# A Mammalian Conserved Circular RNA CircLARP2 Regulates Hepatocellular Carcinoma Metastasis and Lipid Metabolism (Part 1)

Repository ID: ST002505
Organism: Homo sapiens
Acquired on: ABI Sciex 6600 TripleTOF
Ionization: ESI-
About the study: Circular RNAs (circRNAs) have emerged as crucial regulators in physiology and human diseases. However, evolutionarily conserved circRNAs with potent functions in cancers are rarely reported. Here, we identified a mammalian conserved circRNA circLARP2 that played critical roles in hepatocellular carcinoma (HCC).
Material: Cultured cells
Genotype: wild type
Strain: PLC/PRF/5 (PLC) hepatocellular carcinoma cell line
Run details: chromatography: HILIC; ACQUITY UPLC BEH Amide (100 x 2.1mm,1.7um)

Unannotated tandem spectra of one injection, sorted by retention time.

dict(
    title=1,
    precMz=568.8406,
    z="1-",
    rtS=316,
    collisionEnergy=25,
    ions=[(106.0892,51),(120.1616,48),(265.1688,55),(278.9163,80),(280.9203,52),(296.8879,100),(301.9119,81),(304.9165,75),(392.0842,51),(419.0764,52)]
)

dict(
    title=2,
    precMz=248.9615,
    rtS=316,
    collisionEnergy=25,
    ions=[(112.9850,100),(180.9121,13),(180.9235,8),(180.9723,3)]
)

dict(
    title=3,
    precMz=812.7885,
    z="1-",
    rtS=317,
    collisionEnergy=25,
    ions=[(112.9848,35),(127.0517,24),(213.7971,100),(301.9018,43),(472.8479,34)]
)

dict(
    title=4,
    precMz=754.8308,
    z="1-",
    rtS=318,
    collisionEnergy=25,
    ions=[(112.9849,100),(164.8241,36),(174.9563,41),(278.9151,97),(370.9540,39),(411.4312,39),(414.8904,88)]
)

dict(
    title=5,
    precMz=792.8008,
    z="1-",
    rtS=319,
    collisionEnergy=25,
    ions=[(112.9849,100),(194.8045,57),(217.9599,81),(295.2252,60),(452.8651,83),(594.6839,65),(695.1498,65),(704.0916,58),(736.4960,64),(783.2357,67)]
)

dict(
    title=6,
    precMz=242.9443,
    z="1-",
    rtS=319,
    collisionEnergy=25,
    ions=[(146.9608,26),(174.9559,100)]
)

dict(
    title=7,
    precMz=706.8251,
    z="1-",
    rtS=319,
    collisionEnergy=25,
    ions=[(79.9312,19),(112.9849,37),(174.9563,21),(180.9035,17),(241.9386,20),(291.8771,22),(304.9156,100),(317.7248,19),(434.8745,66),(440.7524,20)]
)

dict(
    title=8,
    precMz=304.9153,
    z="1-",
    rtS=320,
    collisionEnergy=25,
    ions=[(146.9608,16),(174.9560,100),(304.9159,3)]
)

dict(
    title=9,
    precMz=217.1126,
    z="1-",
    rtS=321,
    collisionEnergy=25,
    ions=[(87.0079,11),(96.9594,15),(115.9198,9),(120.9538,11),(127.8696,15),(133.0175,11),(146.9608,38),(148.9488,21),(148.9568,27),(159.8596,23),(170.8826,8),(175.0650,100),(200.8816,8),(217.1119,19)]
)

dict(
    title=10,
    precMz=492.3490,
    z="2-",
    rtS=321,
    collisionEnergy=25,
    ions=[(81.7028,6),(101.1005,6),(104.2664,6),(109.3852,7),(112.0783,6),(112.9857,6),(117.0515,7),(134.8588,6),(174.9570,7),(214.3895,12),(260.7779,7),(278.9168,7),(288.9380,32),(492.3480,100)]
)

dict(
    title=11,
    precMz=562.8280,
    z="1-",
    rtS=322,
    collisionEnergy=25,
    ions=[(78.5726,66),(89.6999,63),(90.5457,64),(95.2665,67),(112.9849,100),(149.8098,71),(172.4203,67),(238.2102,73)]
)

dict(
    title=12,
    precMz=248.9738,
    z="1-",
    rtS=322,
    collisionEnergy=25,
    ions=[(112.9850,100),(180.9120,15),(180.9235,6),(180.9727,4),(248.9741,74)]
)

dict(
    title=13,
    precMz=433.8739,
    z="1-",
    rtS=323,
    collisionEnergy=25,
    ions=[(146.9603,32),(174.9562,100),(179.7833,27),(187.1462,28),(194.0293,31),(216.1151,39),(216.1351,35)]
)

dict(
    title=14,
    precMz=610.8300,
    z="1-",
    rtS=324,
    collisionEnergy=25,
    ions=[(151.9988,29),(214.0502,67),(214.0721,60),(223.7560,33),(338.8813,100),(406.8717,73)]
)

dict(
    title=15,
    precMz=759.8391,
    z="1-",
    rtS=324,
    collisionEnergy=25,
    ions=[(102.9569,59),(112.9851,100),(217.2664,73),(274.8861,54),(307.8526,49),(512.5887,52),(605.6011,51)]
)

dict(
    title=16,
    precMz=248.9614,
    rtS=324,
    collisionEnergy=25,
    ions=[(112.9850,100),(180.9120,13),(180.9235,8)]
)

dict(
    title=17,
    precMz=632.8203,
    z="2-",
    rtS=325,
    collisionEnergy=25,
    ions=[(76.5254,59),(116.5574,50),(138.5221,49),(141.9775,55),(171.5295,54),(216.3031,51),(230.4936,64),(304.9152,100),(335.9968,49),(792.9128,58)]
)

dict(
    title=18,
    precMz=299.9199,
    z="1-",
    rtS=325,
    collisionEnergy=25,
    ions=[(180.7783,33),(183.9133,37),(187.9417,100),(231.9335,53)]
)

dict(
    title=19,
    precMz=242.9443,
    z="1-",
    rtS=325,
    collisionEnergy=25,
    ions=[(146.9608,26),(174.9560,100)]
)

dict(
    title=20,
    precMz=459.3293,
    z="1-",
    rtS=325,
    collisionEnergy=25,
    ions=[(82.8928,2),(174.9566,3),(186.9320,2),(216.9249,3),(254.9197,5),(276.9101,2),(302.3404,2),(322.9075,3),(369.3994,2),(459.3293,100)]
)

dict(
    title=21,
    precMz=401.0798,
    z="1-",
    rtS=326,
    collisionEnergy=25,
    ions=[(80.9537,11),(112.9850,100),(174.9567,12),(180.9722,11),(214.0091,35),(248.9041,17),(264.9371,18),(313.0974,22),(331.1086,53),(357.0896,37)]
)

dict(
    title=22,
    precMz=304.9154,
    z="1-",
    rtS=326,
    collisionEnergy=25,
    ions=[(146.9608,18),(174.9560,100),(304.9151,4)]
)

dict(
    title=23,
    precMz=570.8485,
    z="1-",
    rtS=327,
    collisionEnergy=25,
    ions=[(174.9555,38),(234.2170,10),(304.9142,100),(366.8966,11),(434.8729,37)]
)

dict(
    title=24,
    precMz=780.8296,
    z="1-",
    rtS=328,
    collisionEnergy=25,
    ions=[(85.9565,17),(112.9850,19),(174.9557,17),(304.9157,100),(372.9024,20),(470.2086,18),(523.9279,18),(621.3906,16)]
)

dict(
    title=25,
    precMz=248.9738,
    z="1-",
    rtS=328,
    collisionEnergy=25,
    ions=[(112.9850,100),(180.9122,13),(180.9236,7),(248.9741,87)]
)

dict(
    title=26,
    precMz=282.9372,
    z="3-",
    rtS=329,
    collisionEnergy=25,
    ions=[(76.4791,10),(78.8234,10),(97.8368,9),(123.2249,9),(146.9606,100),(146.9813,9),(152.9782,20),(174.9557,22),(213.7387,21),(213.7599,18),(214.9489,31),(254.9127,9),(372.0893,11),(464.1878,12)]
)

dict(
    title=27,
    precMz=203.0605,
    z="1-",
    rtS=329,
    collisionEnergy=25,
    ions=[(114.9382,6),(118.9656,11),(156.9987,8),(158.9977,4),(161.0130,100),(203.0606,24)]
)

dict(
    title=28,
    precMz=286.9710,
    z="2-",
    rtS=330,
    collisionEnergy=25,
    ions=[(80.1010,6),(92.9278,9),(109.3846,6),(150.9459,12),(156.8955,9),(172.9770,10),(174.9562,11),(190.9867,9),(206.6927,6),(213.6881,16),(216.8437,6),(218.9480,8),(218.9829,100),(481.4711,6)]
)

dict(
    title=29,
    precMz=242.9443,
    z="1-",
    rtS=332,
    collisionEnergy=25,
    ions=[(146.9608,27),(174.9560,100)]
)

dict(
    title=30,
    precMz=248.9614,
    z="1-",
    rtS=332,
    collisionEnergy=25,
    ions=[(112.9850,100),(180.9120,13),(180.9238,7)]
)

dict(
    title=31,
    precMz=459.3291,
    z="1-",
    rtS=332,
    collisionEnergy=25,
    ions=[(85.0358,4),(128.8300,4),(148.8333,4),(174.9565,9),(183.8702,3),(203.8859,3),(254.9199,7),(304.8362,4),(365.9558,4),(419.6933,4),(422.7994,4),(459.3290,100)]
)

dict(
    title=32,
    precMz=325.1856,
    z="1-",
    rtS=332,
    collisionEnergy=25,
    ions=[(98.9846,4),(104.9532,6),(126.9048,7),(146.9612,9),(174.9559,12),(188.9496,9),(189.0083,38),(213.7542,11),(279.8564,5),(301.9478,8),(325.1844,100)]
)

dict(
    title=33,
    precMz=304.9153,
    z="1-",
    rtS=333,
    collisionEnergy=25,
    ions=[(146.9608,17),(174.9560,100),(304.9148,4)]
)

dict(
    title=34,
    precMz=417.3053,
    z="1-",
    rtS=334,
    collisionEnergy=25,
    ions=[(174.2185,17),(174.9564,25),(194.2298,17),(212.9328,76),(216.7886,21),(280.9211,100)]
)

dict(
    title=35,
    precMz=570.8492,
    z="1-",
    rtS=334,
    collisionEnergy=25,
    ions=[(128.0402,9),(174.9557,41),(214.9451,22),(304.9152,100),(434.8738,42)]
)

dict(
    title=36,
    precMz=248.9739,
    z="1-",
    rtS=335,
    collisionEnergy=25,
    ions=[(112.9850,100),(180.9119,11),(180.9230,8),(248.9741,83)]
)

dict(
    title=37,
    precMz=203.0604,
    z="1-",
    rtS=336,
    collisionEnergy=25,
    ions=[(114.9381,6),(118.9654,9),(156.9990,8),(158.9972,3),(161.0130,100),(203.0602,25)]
)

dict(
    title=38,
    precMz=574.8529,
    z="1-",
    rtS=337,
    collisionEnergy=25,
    ions=[(76.0899,61),(93.0721,66),(112.9850,100),(179.2299,69),(198.0144,78),(217.9627,85),(302.9005,75)]
)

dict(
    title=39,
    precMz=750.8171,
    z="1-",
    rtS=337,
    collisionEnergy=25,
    ions=[(100.0773,50),(112.9852,100),(225.8810,48),(301.9039,84),(342.8941,65),(410.8799,92),(478.8684,84),(738.9053,55)]
)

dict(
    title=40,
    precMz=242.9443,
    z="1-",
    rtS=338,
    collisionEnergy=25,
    ions=[(146.9608,24),(174.9560,100)]
)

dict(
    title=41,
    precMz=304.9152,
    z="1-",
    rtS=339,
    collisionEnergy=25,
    ions=[(146.9608,16),(174.9560,100),(304.9155,4)]
)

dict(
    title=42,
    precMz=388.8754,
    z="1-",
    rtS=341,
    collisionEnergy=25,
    ions=[(146.8920,11),(174.9561,100),(184.9502,16),(213.9550,27),(252.9098,18),(276.8970,15),(301.9463,12),(312.3219,10),(334.3043,10)]
)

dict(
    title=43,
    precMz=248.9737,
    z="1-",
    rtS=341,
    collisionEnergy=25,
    ions=[(112.9850,100),(180.9123,14),(180.9239,7),(180.9730,3),(248.9741,92)]
)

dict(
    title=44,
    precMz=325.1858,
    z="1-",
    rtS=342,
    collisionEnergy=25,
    ions=[(104.9528,7),(144.9431,5),(144.9597,6),(146.9605,6),(174.9557,11),(189.0084,41),(279.8593,5),(301.9441,5),(325.1844,100)]
)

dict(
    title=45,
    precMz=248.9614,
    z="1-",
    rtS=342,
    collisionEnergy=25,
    ions=[(112.9850,100),(180.9117,11),(180.9231,8),(180.9734,3)]
)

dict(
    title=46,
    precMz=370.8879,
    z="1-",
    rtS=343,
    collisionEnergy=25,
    ions=[(106.1446,16),(147.0364,14),(166.9239,100),(174.9550,64),(216.0353,30),(234.9131,39),(340.9051,16)]
)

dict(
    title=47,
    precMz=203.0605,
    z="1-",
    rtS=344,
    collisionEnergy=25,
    ions=[(114.9379,6),(118.9656,10),(156.9989,10),(158.9975,5),(161.0130,100),(203.0603,25)]
)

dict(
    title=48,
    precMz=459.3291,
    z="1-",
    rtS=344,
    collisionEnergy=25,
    ions=[(102.9560,6),(174.9554,7),(254.9194,13),(322.9075,6),(459.3293,100)]
)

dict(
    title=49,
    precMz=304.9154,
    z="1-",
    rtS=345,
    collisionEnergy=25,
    ions=[(146.9608,16),(174.9560,100)]
)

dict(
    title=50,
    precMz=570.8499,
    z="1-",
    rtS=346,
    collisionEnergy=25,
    ions=[(88.1151,11),(174.9560,45),(214.9294,16),(214.9491,24),(301.9504,14),(304.9155,100),(419.0031,11),(434.8746,34)]
)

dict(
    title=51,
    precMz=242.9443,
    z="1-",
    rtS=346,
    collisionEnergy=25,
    ions=[(146.9608,28),(174.9560,100)]
)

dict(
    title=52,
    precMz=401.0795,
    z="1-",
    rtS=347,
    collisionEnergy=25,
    ions=[(77.9325,13),(80.0843,11),(112.9850,100),(131.0179,13),(180.9737,20),(214.2638,38),(264.8748,19),(264.9397,21),(301.9456,20),(313.0995,33),(331.1094,74),(333.0025,17),(357.0901,50),(377.3474,13)]
)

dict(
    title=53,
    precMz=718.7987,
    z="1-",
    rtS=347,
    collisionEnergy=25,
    ions=[(112.9851,50),(174.9559,73),(242.9435,100),(289.2529,23),(301.9492,46),(304.9167,22),(310.9337,52),(350.1303,22),(378.9210,25)]
)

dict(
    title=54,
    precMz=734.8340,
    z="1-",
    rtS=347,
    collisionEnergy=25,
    ions=[(89.4606,40),(105.4305,40),(112.9850,100),(163.4296,45),(217.9689,41),(242.9428,87)]
)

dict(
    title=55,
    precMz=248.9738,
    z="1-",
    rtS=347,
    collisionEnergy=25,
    ions=[(112.9850,100),(180.9121,11),(180.9235,6),(248.9741,85)]
)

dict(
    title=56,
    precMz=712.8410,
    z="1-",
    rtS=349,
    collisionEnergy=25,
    ions=[(112.9852,34),(115.0977,9),(115.1572,10),(155.0802,9),(174.9564,22),(214.0457,16),(214.0670,22),(215.2554,10),(301.8883,9),(301.9457,16),(304.9150,100),(372.9059,20)]
)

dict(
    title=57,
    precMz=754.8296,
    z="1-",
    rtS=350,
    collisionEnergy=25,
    ions=[(112.9851,49),(213.7810,100),(278.9165,91),(291.6860,29),(303.9699,27),(346.9063,59),(379.2890,30),(388.0037,38),(414.8946,79)]
)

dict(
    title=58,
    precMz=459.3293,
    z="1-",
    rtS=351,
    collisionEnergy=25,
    ions=[(102.9561,18),(106.8943,6),(174.9549,15),(191.2380,8),(254.9198,13),(301.9045,13),(459.3290,100)]
)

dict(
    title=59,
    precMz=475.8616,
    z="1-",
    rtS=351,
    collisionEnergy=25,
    ions=[(77.0001,53),(104.1232,56),(174.9560,100),(373.0618,55),(419.9977,57)]
)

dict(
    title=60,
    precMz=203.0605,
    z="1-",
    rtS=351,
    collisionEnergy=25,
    ions=[(114.9380,7),(118.9658,10),(156.9988,9),(158.9972,4),(161.0130,100),(203.0605,24)]
)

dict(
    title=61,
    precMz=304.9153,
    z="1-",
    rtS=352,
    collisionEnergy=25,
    ions=[(146.9608,17),(174.9560,100),(304.9149,4)]
)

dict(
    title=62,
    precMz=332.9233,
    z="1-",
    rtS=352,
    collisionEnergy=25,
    ions=[(112.9850,100),(174.9557,13),(180.9735,11),(194.7662,5),(196.8879,9),(248.8586,5),(265.1505,26),(301.9432,11)]
)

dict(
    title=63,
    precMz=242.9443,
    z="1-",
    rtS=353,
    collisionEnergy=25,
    ions=[(146.9608,27),(174.9560,100)]
)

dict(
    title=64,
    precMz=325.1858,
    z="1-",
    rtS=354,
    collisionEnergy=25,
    ions=[(76.0594,3),(104.9533,4),(108.9225,4),(126.9037,5),(134.0251,4),(144.9431,4),(146.9605,10),(174.9558,7),(188.9494,5),(189.0086,26),(210.9482,4),(279.8578,6),(325.1843,100)]
)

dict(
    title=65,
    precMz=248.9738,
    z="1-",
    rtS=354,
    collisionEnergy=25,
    ions=[(112.9850,100),(180.9120,11),(180.9234,5),(248.9741,77)]
)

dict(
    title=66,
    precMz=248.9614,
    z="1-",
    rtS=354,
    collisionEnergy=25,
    ions=[(112.9850,100),(180.9120,10),(180.9233,7)]
)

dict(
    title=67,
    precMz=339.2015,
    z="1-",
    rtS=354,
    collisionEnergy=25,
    ions=[(104.0286,6),(158.9270,8),(186.9286,6),(215.1101,12),(270.8901,5),(288.9051,6),(339.2011,100)]
)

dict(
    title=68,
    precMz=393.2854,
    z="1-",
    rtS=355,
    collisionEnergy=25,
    ions=[(89.9087,11),(104.9532,20),(123.9984,100),(132.0232,17),(189.0080,35),(215.1905,13),(215.2106,12),(301.9506,14),(325.1849,28),(379.1358,12),(393.2857,35)]
)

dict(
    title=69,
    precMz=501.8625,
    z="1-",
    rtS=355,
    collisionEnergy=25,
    ions=[(81.9893,15),(143.1596,16),(168.8629,15),(174.9558,100),(292.3168,17),(330.0194,17)]
)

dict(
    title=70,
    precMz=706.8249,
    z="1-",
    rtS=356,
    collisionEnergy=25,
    ions=[(112.9849,37),(174.9568,29),(215.7622,53),(282.8143,23),(304.9165,81),(357.0180,22),(409.6882,26),(434.8752,100)]
)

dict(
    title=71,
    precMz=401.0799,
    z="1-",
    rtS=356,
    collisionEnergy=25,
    ions=[(111.0477,10),(112.9849,100),(129.9765,12),(180.9734,23),(248.9081,21),(264.8774,21),(264.9389,23),(307.0298,10),(313.1010,21),(331.1097,47),(357.0904,34)]
)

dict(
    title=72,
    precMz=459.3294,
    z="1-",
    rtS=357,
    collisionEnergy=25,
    ions=[(102.9561,6),(142.0312,5),(174.9554,13),(186.9292,6),(217.8054,7),(254.9196,6),(294.9509,6),(324.0862,5),(459.3289,100)]
)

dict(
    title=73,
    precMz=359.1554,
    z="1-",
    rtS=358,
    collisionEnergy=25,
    ions=[(112.9842,3),(154.8983,4),(159.8303,2),(164.9272,6),(174.9552,3),(175.1345,2),(183.9849,2),(213.8202,6),(301.9013,3),(359.1550,100)]
)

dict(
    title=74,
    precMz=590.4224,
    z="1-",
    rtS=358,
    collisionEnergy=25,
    ions=[(112.9845,5),(224.0696,12),(301.9095,6),(365.3441,100),(590.4196,38)]
)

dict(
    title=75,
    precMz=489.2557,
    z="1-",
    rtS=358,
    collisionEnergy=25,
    ions=[(77.8757,10),(148.9569,40),(174.9568,16),(178.0871,9),(216.9450,100),(284.9320,77),(359.1556,41),(427.2170,34),(443.2505,15)]
)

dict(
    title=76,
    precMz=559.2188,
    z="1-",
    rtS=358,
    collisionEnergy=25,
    ions=[(174.9557,13),(218.9823,10),(274.8151,13),(286.9384,22),(406.8603,10),(422.8667,9),(559.2185,100)]
)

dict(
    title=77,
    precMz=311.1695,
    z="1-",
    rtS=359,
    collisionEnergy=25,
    ions=[(146.9607,9),(174.9559,100),(242.9441,4),(311.1698,8)]
)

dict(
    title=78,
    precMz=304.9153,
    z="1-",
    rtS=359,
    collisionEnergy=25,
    ions=[(146.9608,17),(174.9560,100),(304.9155,3)]
)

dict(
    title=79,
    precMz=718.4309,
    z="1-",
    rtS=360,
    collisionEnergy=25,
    ions=[(112.9850,100),(174.9565,46),(242.9431,75),(278.1639,18),(280.8080,18),(301.9063,24),(310.9324,32),(361.3944,17),(569.3279,23)]
)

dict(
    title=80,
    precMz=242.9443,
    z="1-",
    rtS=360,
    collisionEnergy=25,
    ions=[(146.9608,25),(174.9559,100)]
)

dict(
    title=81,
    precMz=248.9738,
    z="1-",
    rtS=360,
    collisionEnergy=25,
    ions=[(112.9850,100),(180.9120,10),(180.9237,6),(180.9729,3),(248.9741,70)]
)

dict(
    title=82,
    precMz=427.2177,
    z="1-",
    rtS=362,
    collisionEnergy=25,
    ions=[(112.9854,9),(174.9558,7),(216.2031,7),(241.1302,5),(427.2184,100)]
)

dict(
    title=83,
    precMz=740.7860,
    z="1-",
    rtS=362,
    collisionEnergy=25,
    ions=[(112.9851,100),(117.8635,56),(127.1683,58),(133.8356,50),(137.8633,50),(215.8051,89),(536.8226,67)]
)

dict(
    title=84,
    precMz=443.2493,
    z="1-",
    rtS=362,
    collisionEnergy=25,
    ions=[(102.9560,10),(112.9851,4),(214.1805,5),(359.1549,100),(427.2181,51),(443.2480,11)]
)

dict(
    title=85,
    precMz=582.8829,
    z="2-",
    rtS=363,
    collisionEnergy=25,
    ions=[(94.6525,6),(104.0470,6),(151.2552,6),(174.9560,57),(223.5810,6),(242.9442,100),(310.9323,41),(378.8615,20),(378.9213,15),(446.8443,7)]
)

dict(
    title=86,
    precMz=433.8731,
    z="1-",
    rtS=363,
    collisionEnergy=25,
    ions=[(85.5391,24),(92.6015,26),(111.3694,29),(141.7415,34),(171.2598,31),(174.9560,100),(210.3211,29),(214.5034,64),(214.5236,54),(384.3518,34)]
)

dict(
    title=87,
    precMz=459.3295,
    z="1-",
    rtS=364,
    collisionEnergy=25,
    ions=[(88.0899,5),(102.9564,6),(174.9568,9),(213.8524,15),(254.9196,6),(268.7121,4),(459.3288,100)]
)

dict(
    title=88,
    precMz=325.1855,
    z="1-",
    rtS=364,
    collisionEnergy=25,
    ions=[(114.8925,4),(126.9044,5),(146.9612,8),(174.9557,10),(178.0374,4),(188.9487,4),(189.0082,29),(210.9497,4),(284.0855,4),(325.1844,100)]
)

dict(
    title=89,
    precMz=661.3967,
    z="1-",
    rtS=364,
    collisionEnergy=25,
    ions=[(102.9567,14),(112.9852,100),(174.9581,17),(217.9614,17),(306.8495,14),(321.9065,27),(334.7939,16)]
)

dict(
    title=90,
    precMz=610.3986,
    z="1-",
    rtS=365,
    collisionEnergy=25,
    ions=[(140.1838,59),(254.8727,70),(338.8824,100),(406.8672,73),(439.9587,79),(500.7323,63)]
)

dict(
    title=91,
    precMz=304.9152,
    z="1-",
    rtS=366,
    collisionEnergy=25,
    ions=[(146.9608,18),(174.9560,100),(304.9154,4)]
)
